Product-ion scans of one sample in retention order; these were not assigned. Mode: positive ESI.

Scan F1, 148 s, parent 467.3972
110.076,57.3
112.129,46.6
119.997,46.6
136.076,51.5
177.072,49.5
178.976,52.4
187.037,54.4
202.893,36.9
203.055,52.4
210.078,40.8
223.040,40.8
225.104,52.4
234.085,31.1
236.031,35.9
243.087,42.7
245.104,42.7
271.174,43.7
279.120,55.3
280.122,33.0
281.147,73.8
283.148,34.9
289.116,37.8
309.089,30.1
339.140,35.9
339.206,35.9
343.216,50.5
350.099,44.6
362.069,28.2
370.167,37.8
387.242,34.9
405.111,34.9
406.113,34.9
407.116,57.3
407.321,31.1
409.190,100.0
421.175,41.7

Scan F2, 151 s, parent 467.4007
95.995,80.3
109.036,60.6
112.088,55.7
147.076,60.6
153.023,86.9
194.126,59.0
195.104,60.6
210.095,77.0
265.138,88.5
272.071,50.8
279.110,65.5
281.128,63.9
283.140,59.0
288.868,83.6
289.155,62.3
291.084,62.3
304.162,83.6
313.114,86.9
325.301,62.3
335.106,57.3
351.966,59.0
354.228,80.3
356.204,59.0
361.761,59.0
373.100,82.0
381.044,50.8
381.203,95.1
393.208,62.3
426.129,100.0
434.927,67.2
438.691,63.9
449.184,63.9
452.099,63.9
457.398,68.8
461.416,54.1
464.284,63.9

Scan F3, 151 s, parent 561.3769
137.080,67.2
140.958,75.4
181.074,42.6
189.083,62.3
218.189,47.5
237.298,32.8
266.144,77.0
276.100,45.9
283.110,63.9
291.067,75.4
291.118,60.6
297.038,54.1
304.117,49.2
315.046,65.6
316.160,100.0
318.155,55.7
321.172,54.1
342.040,42.6
345.131,54.1
367.118,36.1
379.089,55.7
381.060,67.2
385.079,72.1
398.128,100.0
401.238,60.6
403.290,62.3
411.018,26.2
463.063,49.2
484.089,27.9
488.178,55.7
489.066,50.8
499.124,55.7
517.141,72.1
522.162,42.6
552.878,21.3
553.913,50.8

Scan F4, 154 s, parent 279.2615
127.073,60.6
127.113,80.3
131.044,60.6
133.063,53.0
139.037,16.7
149.008,57.6
151.128,62.1
151.821,62.1
161.094,74.3
187.960,63.6
190.116,59.1
193.985,75.8
196.133,59.1
203.102,51.5
207.134,63.6
207.997,50.0
225.153,62.1
236.024,54.5
238.833,30.3
243.042,28.8
246.988,100.0
249.930,68.2
251.083,93.9
258.160,48.5
260.226,45.5
261.074,56.1
261.116,56.1
277.106,66.7

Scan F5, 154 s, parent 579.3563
147.042,100.0
192.074,70.8
205.046,83.1
218.051,96.9
219.027,66.1
226.807,60.0
232.082,66.1
251.127,63.1
257.049,63.1
261.074,61.5
265.144,60.0
266.101,78.4
276.060,70.8
285.068,76.9
288.029,58.5
289.081,60.0
307.128,63.1
323.136,60.0
325.159,56.9
326.981,58.5
338.801,69.2
339.149,61.5
353.292,61.5
379.798,61.5
409.093,64.6
411.106,72.3
416.181,89.2
417.168,84.6
424.065,61.5
464.536,78.4
467.186,66.1
476.726,66.1
479.162,63.1
548.982,58.5
558.332,63.1
562.326,83.1

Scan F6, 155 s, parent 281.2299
101.951,33.1
110.069,29.6
125.129,30.3
133.045,29.6
133.100,38.7
135.116,35.2
139.067,40.9
166.955,26.8
178.164,33.1
181.049,25.4
182.987,23.2
184.898,9.9
184.990,32.4
187.074,30.3
188.017,21.8
202.133,29.6
203.070,28.2
208.097,29.6
209.077,9.9
215.052,33.1
224.094,17.6
224.163,10.6
227.086,23.2
239.124,28.2
243.147,39.5
251.121,13.4
252.080,30.3
263.174,37.3
265.138,100.0
265.809,16.2
279.073,4.2
279.120,52.8

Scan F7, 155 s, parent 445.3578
87.900,15.0
95.046,13.2
107.908,15.6
123.078,17.2
133.063,14.4
143.090,14.1
145.058,12.3
159.078,16.6
159.115,15.0
161.058,13.2
161.094,15.3
170.189,11.7
173.101,17.5
181.071,15.3
183.119,13.2
196.080,12.3
206.187,12.0
209.115,12.6
210.022,14.7
211.111,12.9
226.136,18.4
244.994,16.0
245.103,11.7
247.128,36.8
248.139,16.0
265.143,100.0
266.147,33.4
283.076,17.8
295.082,14.1
305.199,11.7
314.078,13.2
314.131,14.7
315.098,14.4
335.214,12.6
355.145,12.3
429.263,14.7

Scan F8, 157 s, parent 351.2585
103.923,97.3
145.118,20.3
160.050,55.4
160.130,64.9
167.107,54.1
190.868,51.4
209.126,90.5
217.047,55.4
218.174,54.1
228.104,44.6
291.076,100.0
293.137,40.5
301.097,40.5
306.086,44.6
325.037,74.4
333.210,47.3
349.195,48.7
349.252,46.0

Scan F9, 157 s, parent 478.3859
110.958,44.4
125.080,53.7
133.047,92.6
133.070,37.0
137.058,55.6
137.073,61.1
175.062,52.8
189.132,38.0
200.978,41.7
203.073,70.4
209.120,40.7
216.060,45.4
224.080,40.7
225.049,37.0
225.090,41.7
233.120,49.1
240.085,38.0
241.070,84.3
250.084,39.8
255.116,41.7
259.085,41.7
267.153,38.9
271.100,39.8
274.112,39.8
275.121,43.5
278.130,40.7
295.092,38.9
297.116,100.0
307.114,46.3
325.091,38.0
339.024,45.4
367.059,38.0
371.736,39.8
385.140,38.9
414.146,41.7
463.175,38.9

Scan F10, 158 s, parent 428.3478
94.943,52.3
104.106,64.6
110.062,61.5
123.045,67.7
153.104,75.4
165.091,63.1
166.064,100.0
166.087,69.2
181.081,67.7
199.064,49.2
205.083,67.7
229.060,56.9
230.097,46.2
239.066,58.5
251.190,86.2
252.127,76.9
257.039,66.2
265.073,46.2
269.092,67.7
279.162,50.8
296.156,66.2
299.067,70.8
325.130,56.9
363.090,61.5
367.120,47.7
370.144,67.7
371.107,52.3
373.245,50.8
379.185,64.6
382.119,55.4
395.095,64.6
395.371,83.1
410.114,63.1
413.125,52.3
414.092,46.2
415.255,67.7

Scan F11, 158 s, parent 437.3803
88.990,10.0
106.025,53.3
106.044,100.0
107.056,46.7
114.971,36.7
175.117,48.3
184.949,48.3
189.023,83.3
199.058,80.0
221.046,90.0
235.144,31.7
237.113,63.3
240.128,41.6
245.867,66.7
251.114,70.0
252.108,35.0
266.107,60.0
266.130,65.0
271.109,48.3
277.029,40.0
277.114,68.3
293.137,65.0
301.183,76.7
330.100,65.0
345.107,38.3
361.011,31.7
369.200,43.3
371.115,58.3
375.104,75.0
377.192,66.7
394.664,61.7
405.116,76.7

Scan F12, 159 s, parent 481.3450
123.096,22.9
137.060,100.0
137.080,23.8
138.066,20.6
154.124,21.0
167.067,22.9
190.022,22.0
194.070,21.5
199.946,26.6
200.078,22.4
205.062,19.6
207.085,18.7
221.072,19.2
223.083,25.2
230.054,22.0
235.134,21.0
235.174,19.6
238.060,21.0
252.073,29.4
267.166,23.4
273.101,19.6
279.162,19.6
286.126,19.2
292.064,19.2
297.130,22.4
298.107,19.2
303.088,20.1
309.104,19.6
315.118,64.5
342.089,21.0
375.134,22.0
378.657,22.0
431.165,22.4
433.158,22.9
451.167,20.1
479.191,19.6

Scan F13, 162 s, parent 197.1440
110.997,58.4
131.000,72.3
132.966,37.5
133.085,51.4
133.101,48.6
138.040,63.9
138.073,69.5
153.127,52.8
155.073,59.8
157.085,44.4
162.049,76.4
162.997,59.8
163.073,70.9
165.028,69.5
169.110,100.0
179.056,86.2
187.065,75.0
195.104,37.5
195.135,45.8

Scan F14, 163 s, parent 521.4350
124.985,51.5
129.101,76.4
137.060,83.8
140.011,82.3
169.097,75.0
177.089,77.9
177.110,60.3
181.048,57.3
197.077,72.1
201.088,64.7
222.087,52.9
233.069,66.2
249.070,57.3
250.007,73.5
259.156,55.9
265.155,100.0
277.116,77.9
279.114,55.9
285.066,57.3
285.163,73.5
287.092,66.2
293.898,77.9
303.118,47.0
310.093,72.1
324.142,52.9
326.151,50.0
327.324,45.6
341.135,66.2
347.111,54.4
363.030,48.5
424.926,51.5
433.111,91.2
436.704,47.0
478.775,48.5
501.103,55.9
507.466,48.5

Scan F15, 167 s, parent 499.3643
107.012,58.7
111.007,62.5
121.934,58.7
125.056,66.3
139.037,56.2
140.037,55.0
144.057,78.7
151.036,100.0
153.021,72.5
161.082,61.2
177.173,61.2
185.080,93.7
187.070,61.2
188.062,56.2
188.141,58.7
207.104,85.0
217.121,52.5
227.126,55.0
232.058,56.2
265.090,63.8
275.122,56.2
281.135,55.0
283.156,70.0
284.082,53.7
295.155,61.2
303.156,60.0
313.093,88.7
313.142,61.2
320.103,67.5
340.136,72.5
384.134,66.3
416.352,65.0
421.156,53.7
435.113,56.2
497.172,62.5
497.270,55.0

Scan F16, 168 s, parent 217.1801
93.065,25.3
101.908,12.9
101.940,8.2
111.042,26.5
111.860,23.5
125.094,19.4
128.063,20.0
129.053,24.1
130.077,20.0
141.068,25.9
143.084,23.5
146.043,10.0
155.071,55.3
158.070,25.3
169.970,25.3
173.080,100.0
174.063,35.9
175.071,33.5
177.086,24.1
184.083,17.1
186.070,17.1
188.079,23.5
189.090,84.1
190.094,26.5
191.105,34.1
193.053,21.8
197.122,11.2
199.090,24.1
200.099,38.2

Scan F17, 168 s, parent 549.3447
124.048,69.2
156.071,63.1
162.827,93.9
172.080,53.8
181.051,55.4
210.153,64.6
213.088,72.3
219.096,64.6
227.126,69.2
246.974,53.8
281.142,58.5
282.137,64.6
285.059,100.0
305.138,76.9
305.172,61.6
321.022,58.5
341.190,55.4
343.093,60.0
351.104,50.8
370.120,52.3
386.704,56.9
394.068,50.8
397.127,70.8
402.099,58.5
426.704,64.6
428.078,50.8
430.143,72.3
489.135,52.3
501.174,78.5
516.190,63.1
523.275,80.0
526.968,83.1
527.466,64.6
546.192,66.2
547.144,73.9
547.202,70.8

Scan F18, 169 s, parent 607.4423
97.062,21.6
110.109,20.1
136.072,27.4
137.063,27.0
152.046,20.6
152.073,27.0
185.062,20.1
205.118,22.5
210.084,22.5
236.141,20.6
258.039,19.6
288.936,19.6
295.151,24.5
297.141,22.5
326.162,21.6
353.196,22.1
371.125,27.4
439.178,21.6
444.074,22.5
445.199,19.6
453.088,24.5
455.175,20.1
459.997,27.0
465.154,19.1
465.201,22.5
483.099,22.1
490.139,23.5
507.551,17.7
536.162,21.6
545.992,19.1
567.134,18.6
576.608,17.7
587.341,22.5
598.898,20.1
603.827,32.8
605.216,100.0

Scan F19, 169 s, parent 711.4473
116.983,78.2
133.025,67.3
179.075,72.7
224.084,80.0
249.120,61.8
265.104,85.5
265.139,74.6
296.106,49.1
323.147,49.1
329.032,56.4
350.660,58.2
370.089,54.6
379.147,78.2
380.186,52.7
381.180,49.1
385.074,60.0
399.192,83.6
403.137,87.3
446.211,56.4
447.195,100.0
479.110,78.2
505.128,65.5
515.887,63.6
535.116,63.6
549.159,60.0
554.136,80.0
578.616,49.1
597.195,94.5
602.688,52.7
606.171,61.8
613.330,92.7
676.101,87.3
684.253,50.9
708.140,61.8
708.368,92.7
709.279,92.7

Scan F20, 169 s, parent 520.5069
104.996,26.6
130.043,26.6
159.073,30.5
177.118,24.0
186.075,26.6
189.092,28.6
191.067,27.9
201.083,27.3
205.024,30.5
208.133,26.6
219.103,100.0
226.048,29.2
229.257,24.0
237.117,29.2
238.824,31.2
265.174,26.0
275.165,26.6
282.953,25.3
293.131,25.3
298.181,26.6
308.138,26.6
313.128,26.0
343.122,24.7
351.100,25.3
411.066,31.8
415.199,26.6
423.151,29.2
441.248,26.6
459.274,42.2
462.078,27.9
463.208,37.7
480.487,24.7
481.709,24.7
503.308,68.8
504.308,24.7
509.763,24.0

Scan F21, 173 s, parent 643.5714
95.049,74.2
107.045,64.5
127.085,67.8
137.060,80.7
159.817,53.2
181.056,56.4
199.059,69.3
219.060,80.7
235.109,74.2
247.121,91.9
253.122,66.1
267.148,69.3
271.091,75.8
271.114,62.9
283.074,70.9
283.097,74.2
284.096,56.4
287.075,79.0
296.092,75.8
309.116,54.9
311.142,53.2
327.129,75.8
331.009,70.9
335.102,79.0
353.217,61.3
366.176,67.8
385.121,69.3
407.307,72.6
427.152,56.4
475.154,87.1
547.295,75.8
551.091,75.8
565.174,69.3
592.415,100.0
595.155,58.0
638.030,54.9

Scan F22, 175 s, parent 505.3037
103.034,49.4
111.036,45.9
120.085,53.0
131.048,55.3
133.097,47.1
137.056,56.5
137.091,50.6
146.942,48.2
166.055,53.0
171.079,58.8
181.054,87.1
208.915,61.2
209.153,100.0
213.185,57.7
214.077,54.1
215.027,75.3
223.037,50.6
247.103,68.3
264.090,57.7
279.151,49.4
289.000,45.9
290.965,45.9
301.095,57.7
324.059,91.7
339.128,49.4
343.108,58.8
357.129,47.1
371.208,77.6
372.205,47.1
408.171,45.9
438.198,54.1
444.175,48.2
467.836,48.2
483.003,55.3
502.110,53.0
503.145,47.1

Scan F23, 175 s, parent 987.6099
107.053,7.2
181.049,12.1
182.051,7.9
221.044,13.8
242.095,6.9
244.124,7.2
249.107,16.1
250.057,11.3
253.051,8.9
284.327,8.2
285.291,6.8
301.209,8.4
311.016,8.4
322.160,9.0
366.088,6.9
371.005,7.6
408.215,7.1
433.169,8.5
489.138,10.8
490.133,8.4
491.281,9.7
504.123,6.9
504.659,7.4
505.132,100.0
506.133,36.2
507.137,12.1
507.188,7.9
513.170,8.7
514.184,7.4
519.151,11.8
528.948,7.1
615.278,7.1
668.985,8.4
750.747,8.1
805.273,7.9
986.098,8.5

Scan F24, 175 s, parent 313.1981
80.090,31.9
97.028,36.9
107.072,30.5
122.038,32.6
123.005,29.8
123.042,34.0
133.067,36.2
133.101,29.1
147.908,27.0
151.037,100.0
151.102,29.1
152.042,33.3
154.997,27.0
155.078,28.4
169.046,60.3
171.048,28.4
181.046,55.3
207.155,40.4
209.119,33.3
210.121,32.6
212.081,29.1
230.099,31.2
231.141,31.2
251.123,44.0
253.115,38.3
259.262,35.4
268.069,29.8
279.057,30.5
279.142,34.7
287.086,29.1
291.060,31.2
295.097,34.0
296.178,29.1
297.223,34.0
298.160,30.5
302.056,29.1

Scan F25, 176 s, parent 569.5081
95.123,63.8
112.016,72.5
129.103,58.0
137.060,72.5
139.052,58.0
174.062,69.5
181.050,66.7
182.054,66.7
189.090,88.4
233.045,60.9
233.087,63.8
249.106,100.0
265.093,58.0
269.087,60.9
284.160,58.0
291.753,60.9
293.101,68.1
300.146,78.3
307.143,63.8
312.991,68.1
315.170,72.5
325.149,82.6
337.693,66.7
358.103,73.9
359.072,59.4
399.148,65.2
400.672,72.5
402.095,65.2
430.134,82.6
443.148,56.5
449.141,66.7
459.130,59.4
492.146,91.3
537.665,59.4
567.106,62.3
567.344,63.8

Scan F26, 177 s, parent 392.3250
109.101,20.2
139.064,19.8
141.068,15.5
143.046,20.2
160.059,40.1
167.072,15.5
181.080,18.7
210.142,18.7
221.121,17.9
225.050,15.5
225.095,20.2
231.126,19.0
236.089,23.0
240.725,25.8
245.136,17.1
258.123,19.4
260.148,100.0
261.152,53.6
262.157,15.5
267.096,16.7
273.107,20.2
281.106,16.3
283.094,19.0
284.073,19.4
298.192,17.5
301.019,19.4
301.099,18.2
304.978,15.9
308.148,18.2
311.181,15.5
329.137,18.2
329.170,21.4
334.130,16.7
348.109,18.7
349.120,17.9
390.293,17.9

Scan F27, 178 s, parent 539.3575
98.015,32.8
151.034,34.3
181.049,100.0
182.053,29.2
197.084,52.5
198.078,34.3
199.060,29.2
205.084,33.6
209.084,27.7
211.089,32.1
212.082,29.2
219.101,35.0
233.115,37.2
274.170,31.4
284.093,27.0
293.135,55.5
297.103,29.2
303.115,32.1
307.094,41.6
327.097,61.3
341.172,27.7
343.107,35.0
344.115,29.9
344.150,48.2
353.191,38.7
375.150,71.5
426.305,31.4
450.120,27.0
471.285,33.6
476.166,34.3
483.182,35.8
498.492,31.4
499.488,29.9
521.231,29.2
537.173,38.0
537.209,38.0

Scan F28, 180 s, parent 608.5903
133.083,59.2
158.041,64.8
160.992,52.1
165.051,52.1
169.084,62.0
177.107,77.4
189.060,85.9
250.042,60.5
268.082,62.0
272.091,56.3
277.037,53.5
298.975,59.2
307.154,54.9
309.173,54.9
321.161,63.4
322.193,73.2
323.186,77.4
337.094,63.4
339.176,54.9
345.031,54.9
363.136,95.7
364.184,74.6
365.156,74.6
367.213,100.0
381.103,54.9
382.195,90.1
383.207,70.4
389.127,60.5
402.323,60.5
405.226,66.2
457.109,56.3
469.154,57.7
497.058,59.2
524.715,66.2
531.060,62.0
591.350,83.1

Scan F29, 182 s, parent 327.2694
88.005,24.5
95.080,23.6
104.052,18.3
105.981,21.4
115.054,29.7
117.073,18.3
122.031,18.8
122.035,18.3
123.011,19.2
133.064,20.5
137.058,32.3
147.082,21.0
151.075,39.3
152.080,18.8
160.987,18.8
163.072,56.3
164.089,19.2
189.087,21.4
197.074,20.5
202.112,23.1
205.059,28.8
209.073,21.0
216.208,20.5
219.167,19.7
237.798,18.8
245.160,21.8
261.005,19.7
267.162,27.5
285.279,100.0
292.189,18.3
293.210,20.5
295.130,34.1
301.126,24.0
305.155,24.9
311.219,18.3
325.197,69.9

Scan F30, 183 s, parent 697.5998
96.119,61.9
147.103,65.1
163.076,61.9
197.228,98.4
209.044,88.9
223.983,68.3
225.095,61.9
249.114,65.1
254.098,60.3
263.073,84.1
305.134,68.3
327.126,65.1
353.113,65.1
353.195,85.7
358.944,63.5
396.200,63.5
405.186,77.8
411.228,69.8
425.123,66.7
437.216,77.8
441.211,76.2
446.228,69.8
457.155,65.1
458.109,77.8
482.242,61.9
497.320,66.7
511.135,98.4
542.303,68.3
543.119,92.1
583.130,60.3
597.196,96.9
597.852,100.0
604.615,63.5
627.241,65.1
653.239,58.7
695.233,58.7

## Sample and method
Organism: Homo sapiens
MS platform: maXis
Material: skin swab
Clinical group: healthy
Extract: ethanol-water (1:1)
Method: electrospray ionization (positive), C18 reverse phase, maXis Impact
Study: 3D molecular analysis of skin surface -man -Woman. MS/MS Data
